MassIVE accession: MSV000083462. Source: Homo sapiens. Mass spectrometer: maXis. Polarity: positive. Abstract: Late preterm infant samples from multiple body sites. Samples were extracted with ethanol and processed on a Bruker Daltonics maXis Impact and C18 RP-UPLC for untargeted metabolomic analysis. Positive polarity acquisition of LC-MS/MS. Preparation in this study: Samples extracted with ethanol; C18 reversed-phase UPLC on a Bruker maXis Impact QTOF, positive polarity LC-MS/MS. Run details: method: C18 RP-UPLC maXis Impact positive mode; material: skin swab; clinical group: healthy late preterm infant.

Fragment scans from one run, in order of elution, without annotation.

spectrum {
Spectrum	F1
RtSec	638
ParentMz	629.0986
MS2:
629.0985  100
447.2953  3
621.4205  2
563.3748  2
389.2524  2
438.2862  2
467.3112  1
117.0922  1
409.2756  1
286.8853  1
351.2216  1
380.2491  1
234.1142  1
155.0814  1
331.2126  1
525.8634  1
175.1335  1
203.0935  1
313.2000  1
561.3568  1
268.8759  1
174.0725  1
409.7686  1
233.1143  1
487.3266  1
371.2447  1
}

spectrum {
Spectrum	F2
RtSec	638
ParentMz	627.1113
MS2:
624.0396  100
389.2542  12
203.0938  11
623.0336  10
625.0329  9
621.4167  9
505.3421  8
447.2922  8
563.3810  7
542.0077  6
624.3834  6
174.0715  6
623.3868  5
496.3254  5
261.1384  5
409.7729  5
175.1343  4
624.4245  4
232.1164  4
117.0930  4
157.1110  4
155.0811  4
560.0316  4
290.1607  4
313.2015  4
249.0496  4
186.1244  4
477.9806  4
}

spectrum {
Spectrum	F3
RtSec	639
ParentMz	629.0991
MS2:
629.0974  100
447.2961  3
505.3330  2
621.4235  2
175.0691  2
232.1131  2
563.3790  2
389.2578  2
409.2661  2
203.0924  2
371.2495  2
467.3133  2
438.2883  1
313.2002  1
268.8723  1
117.0939  1
249.0615  1
233.1120  1
503.3235  1
408.2693  1
286.8854  1
496.3392  1
380.2447  1
331.2155  1
554.8778  1
438.7957  1
445.2810  1
506.3440  1
}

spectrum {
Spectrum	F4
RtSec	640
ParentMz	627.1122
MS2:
624.0403  100
625.0361  18
174.0741  16
623.0424  15
624.3845  14
203.0930  11
447.2929  9
621.4218  8
542.0167  7
175.1355  7
389.2501  7
563.3775  7
438.2955  7
232.1125  6
286.8847  6
505.3271  5
313.1995  5
496.8326  5
409.2715  5
496.3320  5
525.3621  5
204.0944  4
380.2496  4
155.0822  4
175.0720  4
409.7670  4
429.2808  4
467.3189  4
}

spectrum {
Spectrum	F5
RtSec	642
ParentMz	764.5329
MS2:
764.5304  100
467.3139  8
447.2980  7
117.0898  6
679.4600  5
380.2415  5
496.3314  4
496.8383  4
233.1098  3
380.7502  3
737.5053  3
409.2614  3
291.1571  3
525.3594  3
}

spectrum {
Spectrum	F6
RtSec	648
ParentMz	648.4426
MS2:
648.4448  100
337.1071  78
338.1089  11
447.2922  5
505.3344  5
174.0726  5
389.2549  5
371.2392  3
467.3177  3
}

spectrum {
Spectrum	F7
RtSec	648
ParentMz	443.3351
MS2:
443.3388  100
399.2439  7
179.0688  5
441.3248  5
389.1692  5
}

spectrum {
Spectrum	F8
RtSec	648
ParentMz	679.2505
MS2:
365.1389  100
337.1063  39
366.1408  20
338.1088  10
677.4104  9
288.8834  6
252.8650  5
290.8824  4
367.1490  4
365.0580  3
}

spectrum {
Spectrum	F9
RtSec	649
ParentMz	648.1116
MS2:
648.1109  100
337.1071  34
338.1086  7
438.2856  3
505.3375  3
467.8176  3
409.7634  3
467.3123  2
438.7931  2
389.2529  2
331.2099  2
117.0903  2
525.3574  2
621.4297  2
409.2715  2
313.1997  2
496.3344  2
247.0493  2
371.2395  2
380.2667  2
}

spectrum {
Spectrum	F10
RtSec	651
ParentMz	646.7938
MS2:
337.1060  100
447.2962  40
563.3774  27
621.4267  23
496.3310  23
409.2675  21
438.2857  21
505.3341  20
389.2538  19
380.2489  18
351.2278  17
261.1315  16
204.0926  16
203.0976  15
467.3092  14
313.2009  14
467.8155  14
429.2845  13
157.1094  13
174.0731  13
322.2035  12
307.1078  11
232.1167  11
262.1359  11
99.0793  11
390.2665  10
298.1507  10
530.6791  10
}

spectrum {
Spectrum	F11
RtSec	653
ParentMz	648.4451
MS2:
648.4450  100
337.1067  17
389.2545  3
409.2694  3
380.2509  2
447.2985  2
338.1144  2
438.2871  2
467.3128  2
505.3286  2
117.0933  2
186.1282  2
496.3318  2
621.4210  2
371.2484  2
409.7735  2
261.1389  2
351.2257  1
380.7487  1
438.7893  1
563.3782  1
583.4006  1
390.2541  1
174.0711  1
249.0659  1
467.8095  1
331.2128  1
622.4220  1
}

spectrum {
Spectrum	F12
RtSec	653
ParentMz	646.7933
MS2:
337.1094  100
438.2874  39
621.4171  31
505.3351  28
563.3806  27
447.2975  26
174.0710  26
232.1170  22
389.2546  20
467.3136  19
203.0927  19
409.2712  19
186.1213  16
525.8546  16
380.2459  15
371.2433  15
331.2085  15
117.0910  14
622.4315  14
261.1409  13
467.8095  12
429.2896  12
438.7957  11
525.3617  11
582.3874  11
351.7243  10
209.0282  10
215.1460  10
}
